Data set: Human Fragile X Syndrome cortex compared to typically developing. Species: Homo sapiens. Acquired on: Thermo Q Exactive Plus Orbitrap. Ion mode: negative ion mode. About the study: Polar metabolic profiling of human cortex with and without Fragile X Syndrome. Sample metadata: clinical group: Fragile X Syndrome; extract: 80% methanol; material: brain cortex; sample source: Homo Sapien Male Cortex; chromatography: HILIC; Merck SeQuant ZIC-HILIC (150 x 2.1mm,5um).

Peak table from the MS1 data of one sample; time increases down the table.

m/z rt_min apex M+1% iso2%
185.090 12.60 7.8e4 - -
80.964 12.60 7.2e4 - -
172.061 12.60 5.7e4 - -
252.133 12.60 4.5e4 - -
440.022 12.60 5.1e4 26 -
203.088 12.62 7.9e4 - -
462.004 12.62 5.5e4 - -
358.019 12.62 4.8e4 11 -
216.051 12.64 1.3e5 - -
146.045 12.64 1.0e5 - -
364.027 12.64 8.3e4 16 -
159.527 12.64 7.5e4 - -
461.991 12.64 5.1e4 - -
121.051 12.64 4.8e4 - -
284.041 12.65 1.0e5 - -
424.036 12.65 3.7e4 - -
196.061 12.67 6.5e4 - -
319.064 12.70 2.3e5 - -
116.071 12.72 2.9e5 7 -
121.040 12.72 1.3e5 - -
238.128 12.72 4.9e4 - -
121.051 12.72 4.6e4 - -
265.045 12.72 3.9e4 - -
287.039 12.72 3.9e4 - -
89.020 12.74 3.6e4 - -
243.081 12.75 4.9e4 - -
313.186 12.79 1.8e5 - -
411.090 12.79 3.8e4 - -
133.991 12.79 3.4e4 - -
115.075 12.81 3.0e5 - -
188.939 12.81 3.5e4 - -
114.018 12.81 3.4e4 - -
165.018 12.84 1.1e5 - -
186.078 12.84 5.4e4 - -
175.062 12.84 4.4e4 - -
107.024 12.84 4.2e4 - -
110.035 12.84 3.5e4 - -
209.009 12.86 1.1e5 - -
148.051 12.86 8.0e4 - -
136.051 12.86 7.4e4 - -
121.051 12.86 6.0e4 - -
118.040 12.86 5.4e4 - -
150.066 12.86 4.6e4 - -
150.055 12.86 3.7e4 - -
189.077 12.86 3.5e4 - -
90.970 12.89 1.5e5 - -
265.148 12.89 1.1e5 - -
130.040 12.89 7.6e4 - -
116.071 12.91 2.8e5 5 -
143.107 12.91 2.5e5 - -
162.960 12.94 6.1e4 - -
228.932 12.94 3.7e4 - -
121.028 12.96 2.8e5 - -
121.051 12.96 5.2e4 - -
89.020 12.98 4.9e4 - -
310.902 12.98 4.6e4 - -
118.050 12.98 4.1e4 - -
286.912 12.98 3.8e4 - -
116.071 13.01 2.6e5 - -
130.040 13.06 6.8e4 - -
134.035 13.06 6.4e4 - -
121.051 13.06 5.4e4 - -
89.026 13.06 4.8e4 - -
147.067 13.08 5.4e4 - -
154.061 13.13 9.1e4 - -
131.089 13.15 5.2e4 - -
196.089 13.15 4.0e4 - -
95.979 13.18 1.4e5 - -
315.046 13.18 5.1e4 - -
315.033 13.18 3.7e4 - -
121.028 13.20 2.9e5 - -
178.059 13.20 2.9e5 - -
145.051 13.20 1.5e5 - -
136.051 13.20 8.2e4 - -
301.051 13.20 7.4e4 - -
93.008 13.20 6.4e4 - -
145.061 13.20 5.9e4 - -
110.035 13.20 5.8e4 - -
124.051 13.20 4.7e4 - -
162.066 13.20 4.2e4 - -
347.070 13.20 3.8e4 - -
160.051 13.20 3.6e4 - -
125.035 13.20 3.4e4 - -
172.062 13.20 3.4e4 - -
235.079 13.21 1.3e5 - -
173.957 13.23 2.2e5 16 -
156.077 13.23 2.1e5 - -
174.954 13.23 1.6e5 - -
121.051 13.23 7.6e4 - -
347.216 13.23 7.4e4 - -
211.060 13.23 6.6e4 - -
271.082 13.23 5.3e4 - -
229.062 13.23 5.1e4 - -
196.057 13.23 4.7e4 - -
489.159 13.23 3.7e4 - -
385.173 13.23 3.4e4 - -
370.202 13.25 5.4e4 9 -
521.328 13.25 4.9e4 - -
162.957 13.25 4.8e4 - -
135.029 13.25 4.3e4 - -
391.168 13.25 3.6e4 - -
232.925 13.27 3.5e5 - -
143.107 13.27 2.7e5 - -
253.077 13.27 9.5e4 - -
105.045 13.27 7.5e4 - -
369.186 13.27 4.2e4 - -
234.921 13.27 3.9e4 - -
293.063 13.30 1.8e5 - -
91.021 13.30 1.2e5 - -
213.084 13.30 1.1e5 - -
174.101 13.30 8.8e4 - -
391.181 13.30 7.4e4 - -
233.924 13.30 5.6e4 - -
115.075 13.32 2.9e5 - -
155.946 13.35 1.2e5 12 -
107.024 13.35 5.2e4 - -
258.157 13.37 2.4e5 - -
90.970 13.37 1.4e5 - -
123.044 13.40 1.9e5 - -
126.055 13.44 3.5e4 - -
143.107 13.47 2.5e5 - -
83.024 13.47 1.6e5 - -
145.051 13.47 1.1e5 - -
110.024 13.47 3.5e4 - -
292.892 13.49 9.1e4 - -
235.953 13.49 4.4e4 - -
116.927 13.54 1.3e5 - -
224.916 13.54 5.2e4 - -
89.020 13.59 4.4e4 - -
93.016 13.59 3.6e4 - -
121.028 13.61 3.0e5 - -
121.040 13.61 1.5e5 - -
74.992 13.64 1.7e5 - -
102.055 13.66 3.6e5 - -
121.051 13.66 7.3e4 - -
78.958 13.69 3.6e5 - -
90.970 13.69 1.5e5 - -
143.107 13.74 2.5e5 - -
166.054 13.76 3.4e5 - -
124.006 13.76 6.0e4 - -
135.029 13.76 4.9e4 - -
89.026 13.78 4.2e4 - -
210.931 13.78 4.0e4 - -
313.931 13.81 5.4e4 - -
89.021 13.81 3.8e4 - -
162.960 13.83 9.9e4 - -
208.934 13.83 9.3e4 - -
145.051 13.83 8.8e4 - -
78.958 13.88 3.5e5 - -
124.051 13.88 3.9e4 - -
121.028 13.93 2.6e5 - -
303.204 13.95 5.4e4 16 -
286.912 13.95 4.6e4 - -
114.932 13.98 3.6e4 - -
112.936 14.00 3.7e5 - -
131.035 14.00 8.1e4 - -
121.028 14.03 2.7e5 - -
112.936 14.08 3.5e5 - -
143.107 14.10 2.4e5 - -
132.056 14.10 1.8e5 - -
175.062 14.10 5.9e4 - -
198.924 14.10 4.7e4 - -
116.927 14.13 2.5e5 - -
90.970 14.13 1.6e5 - -
131.035 14.13 6.6e4 - -
144.056 14.13 3.9e4 - -
121.051 14.15 7.9e4 - -
102.055 14.17 3.3e5 - -
116.071 14.17 2.2e5 - -
116.927 14.20 3.1e5 - -
134.972 14.22 3.3e4 - -
132.056 14.30 1.7e5 - -
162.960 14.30 9.9e4 - -
143.107 14.32 2.6e5 - -
189.078 14.32 4.2e4 - -
147.067 14.32 3.8e4 - -
121.028 14.34 2.8e5 - -
115.075 14.34 2.7e5 - -
109.040 14.34 2.3e5 - -
83.024 14.34 1.5e5 - -
133.051 14.34 6.5e4 - -
160.051 14.34 4.8e4 - -
107.043 14.34 4.8e4 - -
149.046 14.34 3.9e4 - -
172.062 14.34 3.4e4 - -
114.055 14.37 1.9e5 - -
74.992 14.37 1.7e5 - -
192.919 14.39 3.5e4 - -
78.958 14.44 3.1e5 - -
162.960 14.44 1.1e5 - -
90.970 14.47 1.6e5 - -
196.928 14.47 4.2e4 - -
166.054 14.49 3.7e5 - -
94.992 14.49 1.7e5 - -
122.035 14.49 1.4e5 - -
131.035 14.49 6.9e4 - -
145.051 14.54 1.4e5 - -
121.040 14.54 1.4e5 - -
121.051 14.54 8.0e4 - -
175.024 14.54 5.3e4 - -
